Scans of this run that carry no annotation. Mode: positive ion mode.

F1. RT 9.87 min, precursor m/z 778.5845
184.0540 -> 71
185.0599 -> 6
355.0582 -> 7
356.0635 -> 6
371.0934 -> 6
428.3656 -> 11
496.3193 -> 10
639.5350 -> 17
640.5363 -> 5
775.5744 -> 15
776.6068 -> 11
778.5831 -> 1000

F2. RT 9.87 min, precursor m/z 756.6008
184.0546 -> 87
247.2269 -> 49
259.2288 -> 191
276.2563 -> 1000
277.2587 -> 246
294.2672 -> 126
300.2784 -> 211
301.2794 -> 41
396.3402 -> 160
397.3472 -> 46
546.5225 -> 41
558.5231 -> 319
559.5253 -> 158
560.5360 -> 82
576.5333 -> 187
577.5389 -> 78
738.5928 -> 122
739.5964 -> 45

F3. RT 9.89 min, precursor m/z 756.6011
184.0540 -> 179
259.2280 -> 154
276.2560 -> 1000
277.2598 -> 225
294.2678 -> 124
300.2774 -> 212
301.2819 -> 48
366.3295 -> 48
378.3325 -> 54
396.3406 -> 116
558.5233 -> 274
559.5274 -> 126
560.5347 -> 83
576.5342 -> 152
577.5331 -> 68
738.5875 -> 81
739.5937 -> 47
754.6070 -> 48

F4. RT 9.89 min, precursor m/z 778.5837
117.0485 -> 6
168.0571 -> 8
184.0556 -> 134
185.0568 -> 8
353.2969 -> 11
354.3029 -> 6
355.0598 -> 17
360.0248 -> 6
428.3680 -> 20
429.0790 -> 6
429.3741 -> 8
496.3225 -> 9
518.4823 -> 6
598.5068 -> 7
601.5134 -> 7
635.5243 -> 6
639.5335 -> 38
640.5438 -> 14
717.5255 -> 6
733.5027 -> 8
774.5659 -> 6
775.5670 -> 20
776.5466 -> 22
776.6275 -> 21
778.5844 -> 1000

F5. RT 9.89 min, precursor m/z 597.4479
313.1637 -> 61
325.2036 -> 1000
326.2073 -> 270
341.2001 -> 129
343.2148 -> 49
579.4342 -> 77
580.4420 -> 64
595.4307 -> 147
597.4481 -> 397

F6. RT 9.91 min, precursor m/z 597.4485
313.1651 -> 56
325.2035 -> 1000
326.2074 -> 224
341.1987 -> 170
579.4329 -> 46
595.4320 -> 134
597.4478 -> 344

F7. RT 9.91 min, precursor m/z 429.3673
109.0750 -> 43
149.0753 -> 99
163.0912 -> 199
165.0704 -> 1000
166.0749 -> 166
175.0940 -> 75
177.0705 -> 122
191.0884 -> 146
192.0928 -> 48
205.1053 -> 203
206.1084 -> 54
219.1224 -> 72
233.1380 -> 75
367.1789 -> 447
368.1840 -> 155
401.3337 -> 46
411.3570 -> 54
427.2011 -> 423
427.2980 -> 108
429.3685 -> 138

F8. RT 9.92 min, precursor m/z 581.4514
79.0225 -> 66
107.0591 -> 163
109.0753 -> 79
119.0608 -> 125
121.0753 -> 96
123.0908 -> 63
133.0775 -> 171
145.0778 -> 147
147.0943 -> 150
157.0780 -> 82
159.0968 -> 97
163.0947 -> 66
171.0965 -> 103
173.1125 -> 163
175.1290 -> 77
197.1159 -> 116
211.1320 -> 89
213.1471 -> 107
267.1975 -> 330
268.2005 -> 103
282.2636 -> 92
284.2257 -> 139
285.2163 -> 67
323.1850 -> 129
324.1935 -> 105
325.2031 -> 1000
326.2084 -> 219
327.2196 -> 136
344.2493 -> 71
351.1786 -> 81
353.1974 -> 131
354.2037 -> 67
578.4473 -> 82
579.4012 -> 268
579.4330 -> 383
581.4512 -> 894

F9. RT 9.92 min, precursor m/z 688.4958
166.0638 -> 36
300.1799 -> 40
319.1797 -> 54
368.2487 -> 486
369.2487 -> 86
429.2136 -> 38
432.2487 -> 888
433.2511 -> 145
434.2485 -> 90
436.2717 -> 59
624.4974 -> 293
625.4991 -> 122
626.4973 -> 48
657.4511 -> 61
685.4698 -> 253
686.0087 -> 76
686.4638 -> 142
686.5054 -> 135
686.5801 -> 47
688.4951 -> 1000

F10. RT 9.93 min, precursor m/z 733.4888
149.1100 -> 49
161.1100 -> 35
175.1305 -> 46
182.0390 -> 92
184.0557 -> 61
201.1492 -> 39
215.1618 -> 33
233.0655 -> 63
239.0777 -> 48
243.2010 -> 37
261.0661 -> 44
279.0737 -> 196
297.0859 -> 102
321.3045 -> 288
322.3086 -> 104
325.2628 -> 146
326.2713 -> 42
339.2830 -> 44
349.1920 -> 174
350.1944 -> 157
361.2650 -> 178
362.2704 -> 43
383.3608 -> 135
384.3621 -> 78
406.3029 -> 48
561.3408 -> 57
617.4095 -> 34
618.4019 -> 36
621.3598 -> 47
673.4615 -> 141
674.4698 -> 63
675.4753 -> 52
730.5379 -> 308
731.5412 -> 175
731.6210 -> 53
733.4893 -> 1000

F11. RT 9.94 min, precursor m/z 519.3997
179.0852 -> 7
237.1310 -> 101
238.1352 -> 9
238.1695 -> 7
262.2415 -> 5
477.3514 -> 20
478.3584 -> 7
516.4009 -> 7
517.2575 -> 28
517.3590 -> 7
517.3928 -> 7
519.3996 -> 1000

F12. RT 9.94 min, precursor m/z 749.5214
184.0547 -> 278
185.0572 -> 22
313.2630 -> 14
321.3077 -> 13
493.2736 -> 62
494.2739 -> 23
497.3049 -> 158
498.3101 -> 45
499.3085 -> 12
746.6039 -> 29
747.6014 -> 15
749.5200 -> 1000

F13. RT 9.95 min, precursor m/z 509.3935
83.0494 -> 16
123.0148 -> 21
135.0574 -> 15
157.0785 -> 18
183.0439 -> 18
197.0668 -> 16
209.0670 -> 17
256.2510 -> 35
281.1204 -> 15
283.2558 -> 31
337.1895 -> 16
339.1816 -> 38
341.2000 -> 25
507.2206 -> 22
507.3206 -> 16
509.3933 -> 1000

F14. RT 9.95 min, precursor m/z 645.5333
94.0360 -> 41
109.0763 -> 80
126.0077 -> 41
133.0765 -> 43
135.0927 -> 79
145.0796 -> 50
151.0532 -> 54
161.1126 -> 45
262.2391 -> 378
263.2458 -> 84
264.2545 -> 758
265.2558 -> 160
280.2516 -> 379
281.2544 -> 84
334.2994 -> 43
339.1841 -> 161
341.2007 -> 57
387.2446 -> 49
500.4795 -> 415
501.4836 -> 223
502.4956 -> 904
503.4985 -> 357
504.5038 -> 76
518.4907 -> 612
519.4945 -> 262
520.5080 -> 1000
521.5095 -> 377
522.5182 -> 72
535.3239 -> 52
587.4375 -> 56
607.4426 -> 58
625.4992 -> 56
627.5233 -> 77
642.4763 -> 192
642.5648 -> 54
643.4844 -> 338

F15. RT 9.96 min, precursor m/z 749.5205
184.0546 -> 330
185.0576 -> 22
313.2627 -> 25
325.2063 -> 16
493.2742 -> 72
494.2814 -> 25
497.3051 -> 208
498.3064 -> 53
746.5995 -> 36
747.6057 -> 23
749.5200 -> 1000

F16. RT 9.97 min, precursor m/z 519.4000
123.0163 -> 22
159.0964 -> 20
177.0691 -> 16
179.0854 -> 16
223.0733 -> 16
237.1316 -> 37
238.1314 -> 15
261.1334 -> 18
280.2537 -> 25
296.3255 -> 19
355.1760 -> 16
477.2222 -> 16
477.3676 -> 27
500.4829 -> 21
501.4820 -> 18
502.2327 -> 21
517.2508 -> 53
517.3519 -> 59
517.4106 -> 36
519.3998 -> 1000

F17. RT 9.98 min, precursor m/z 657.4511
151.0537 -> 71
168.0828 -> 34
353.1998 -> 333
354.2033 -> 75
355.2121 -> 15
400.2796 -> 24
655.4547 -> 39
657.4504 -> 1000

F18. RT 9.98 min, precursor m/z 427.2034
109.0773 -> 42
123.0555 -> 45
133.0768 -> 46
135.0956 -> 53
149.0742 -> 116
163.0909 -> 96
165.0708 -> 745
175.0915 -> 43
177.0727 -> 207
177.1101 -> 44
179.0893 -> 67
181.0639 -> 48
191.0923 -> 141
201.1112 -> 44
203.0860 -> 68
205.1029 -> 187
219.1257 -> 95
233.1400 -> 43
365.1530 -> 41
367.1799 -> 1000
368.1832 -> 236
369.1758 -> 41
427.2040 -> 950

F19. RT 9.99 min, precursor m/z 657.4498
151.0530 -> 86
168.0812 -> 34
353.2005 -> 408
354.2033 -> 82
400.2782 -> 18
655.4572 -> 17
657.4495 -> 1000

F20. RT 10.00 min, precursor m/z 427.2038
121.0739 -> 38
123.0171 -> 71
133.0791 -> 42
135.0569 -> 56
137.0724 -> 42
149.0726 -> 80
163.0914 -> 123
165.0706 -> 736
166.0750 -> 76
173.0764 -> 46
176.0606 -> 41
177.0714 -> 189
179.0903 -> 65
184.0538 -> 40
189.1149 -> 52
191.0890 -> 131
201.1091 -> 60
203.0884 -> 62
205.1017 -> 89
215.1260 -> 44
219.1203 -> 124
233.1377 -> 45
237.0955 -> 42
247.1497 -> 43
295.1593 -> 52
332.2574 -> 46
367.1790 -> 927
368.1838 -> 179
401.3287 -> 38
424.2606 -> 44
425.1934 -> 40
425.2503 -> 52
427.2040 -> 1000

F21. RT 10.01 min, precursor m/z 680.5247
422.2614 -> 501
423.2638 -> 126
678.5077 -> 1000
680.5156 -> 101

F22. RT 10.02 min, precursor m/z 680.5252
422.2608 -> 483
423.2646 -> 141
678.5070 -> 1000
680.5154 -> 123

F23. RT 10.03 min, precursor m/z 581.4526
323.1894 -> 49
325.2040 -> 1000
326.2074 -> 202
327.2169 -> 70
353.2028 -> 58
581.4500 -> 372

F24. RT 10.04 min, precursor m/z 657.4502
135.0932 -> 28
149.1110 -> 40
151.0537 -> 554
152.0568 -> 57
168.0819 -> 230
169.0847 -> 33
215.1624 -> 37
233.1755 -> 41
353.2002 -> 638
354.2036 -> 153
400.2780 -> 111
401.2794 -> 32
654.4432 -> 45
655.4521 -> 31
657.4498 -> 1000

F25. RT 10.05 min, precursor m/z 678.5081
422.2609 -> 552
423.2642 -> 171
424.2683 -> 30
612.4968 -> 94
613.5011 -> 38
675.5175 -> 36
676.5098 -> 24
678.5079 -> 1000

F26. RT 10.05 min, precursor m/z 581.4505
107.0598 -> 54
119.0611 -> 56
133.0793 -> 55
145.0792 -> 46
147.0942 -> 71
157.0797 -> 47
159.0954 -> 76
173.1133 -> 40
183.0971 -> 57
267.1972 -> 56
323.1885 -> 240
325.2034 -> 981
326.2077 -> 236
327.2173 -> 175
353.1991 -> 1000
354.2035 -> 273
579.4353 -> 132

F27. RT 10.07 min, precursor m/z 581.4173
159.0958 -> 20
323.1881 -> 59
325.2047 -> 90
326.2073 -> 20
327.2184 -> 17
353.2001 -> 405
354.2036 -> 99
579.4431 -> 22
581.4169 -> 1000

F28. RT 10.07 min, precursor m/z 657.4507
151.0535 -> 78
168.0810 -> 33
353.1997 -> 389
354.2018 -> 74
655.4588 -> 24
657.4496 -> 1000

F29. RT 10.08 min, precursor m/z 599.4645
123.0929 -> 22
147.0927 -> 23
183.0980 -> 20
253.1789 -> 19
267.2003 -> 22
341.2010 -> 67
343.2158 -> 131
344.2151 -> 29
345.2248 -> 25
595.4364 -> 27
596.4357 -> 472
596.5067 -> 29
597.4443 -> 338
599.4642 -> 1000

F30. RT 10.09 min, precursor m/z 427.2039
131.0596 -> 62
137.0335 -> 60
149.0768 -> 69
163.0902 -> 119
165.0704 -> 523
175.0918 -> 49
191.0889 -> 60
203.0860 -> 46
367.1797 -> 1000
368.1836 -> 250
369.1918 -> 40
427.2030 -> 762

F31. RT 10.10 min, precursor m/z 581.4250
107.0590 -> 133
119.0605 -> 53
133.0768 -> 54
147.0942 -> 43
159.0958 -> 76
173.1138 -> 45
211.1317 -> 50
267.1966 -> 65
323.1877 -> 77
325.2038 -> 1000
326.2072 -> 232
353.2004 -> 532
354.2039 -> 95
578.4453 -> 156
579.4425 -> 127
581.4217 -> 640

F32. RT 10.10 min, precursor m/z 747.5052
184.0544 -> 712
185.0575 -> 40
205.0698 -> 36
233.0658 -> 61
251.0769 -> 179
252.0799 -> 33
269.0896 -> 265
270.0912 -> 43
308.1359 -> 30
325.2015 -> 91
377.2261 -> 31
575.3525 -> 62
581.4556 -> 120
582.4578 -> 61
635.3779 -> 29
684.5191 -> 42
687.4856 -> 128
688.4830 -> 72
689.4890 -> 34
744.5417 -> 330
745.5466 -> 210
747.5035 -> 1000

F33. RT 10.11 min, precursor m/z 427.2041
163.0938 -> 106
165.0707 -> 440
177.0754 -> 62
191.0881 -> 111
204.0966 -> 60
205.1000 -> 52
219.1188 -> 46
367.1789 -> 1000
368.1833 -> 298
427.2031 -> 921

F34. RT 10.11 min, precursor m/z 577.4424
95.0571 -> 11
105.0430 -> 12
107.0597 -> 28
121.0759 -> 10
133.0774 -> 21
145.0790 -> 10
147.0950 -> 15
157.0811 -> 10
159.0961 -> 22
173.1123 -> 18
237.1294 -> 11
267.1978 -> 13
295.1770 -> 94
296.1810 -> 17
323.1888 -> 24
325.2036 -> 237
326.2076 -> 19
353.1997 -> 43
535.3912 -> 18
575.4071 -> 18
577.4431 -> 1000

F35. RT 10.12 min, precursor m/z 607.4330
353.1998 -> 417
354.1505 -> 38
354.2036 -> 96
607.4323 -> 1000

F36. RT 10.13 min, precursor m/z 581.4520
107.0595 -> 80
159.0952 -> 47
295.1773 -> 48
296.1798 -> 68
323.1882 -> 85
325.2029 -> 502
326.2082 -> 112
353.1992 -> 216
354.2019 -> 54
578.4464 -> 1000
579.4450 -> 382

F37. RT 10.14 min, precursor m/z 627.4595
84.9987 -> 22
121.0402 -> 48
151.0541 -> 61
168.0811 -> 29
215.1635 -> 19
367.1779 -> 42
368.1853 -> 60
369.1949 -> 109
370.1979 -> 32
370.2647 -> 21
371.2115 -> 445
372.2156 -> 107
373.2293 -> 31
376.2767 -> 49
428.3677 -> 30
624.0338 -> 48
624.4307 -> 306
624.5198 -> 94
625.4410 -> 204
625.5204 -> 65
627.4597 -> 1000

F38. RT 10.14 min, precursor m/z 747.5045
124.9750 -> 41
184.0548 -> 1000
185.0584 -> 88
205.0691 -> 69
233.0630 -> 42
251.0775 -> 380
252.0811 -> 53
269.0899 -> 127
308.1414 -> 71
578.5052 -> 40
632.4105 -> 77
635.3751 -> 51
684.5157 -> 102
687.4860 -> 90
744.5405 -> 739
745.5474 -> 439
747.5049 -> 579

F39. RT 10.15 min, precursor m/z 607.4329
353.2002 -> 581
354.1514 -> 125
354.2033 -> 127
607.4326 -> 1000

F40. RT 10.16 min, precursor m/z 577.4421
95.0592 -> 9
107.0588 -> 14
121.0769 -> 11
139.0527 -> 9
147.0944 -> 12
149.1163 -> 16
185.1129 -> 14
187.1261 -> 11
191.0468 -> 8
201.1489 -> 12
211.1298 -> 15
237.1313 -> 19
253.1273 -> 11
281.1814 -> 9
295.1763 -> 97
296.1793 -> 28
319.1700 -> 9
321.1737 -> 28
322.2431 -> 13
323.1892 -> 50
325.2024 -> 78
326.2063 -> 12
353.1997 -> 194
354.1999 -> 13
535.3911 -> 28
574.4163 -> 12
574.4586 -> 15
575.2772 -> 9
575.3907 -> 57
577.4424 -> 1000

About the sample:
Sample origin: Sarcophyton glaucum
Acquired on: maXis
Setting: marine, 5-30 m depth
Extract: dichloromethane-methanol (1:1)
Material: soft coral, dried
Method: C18 reverse phase, ESI positive, maXis
Title: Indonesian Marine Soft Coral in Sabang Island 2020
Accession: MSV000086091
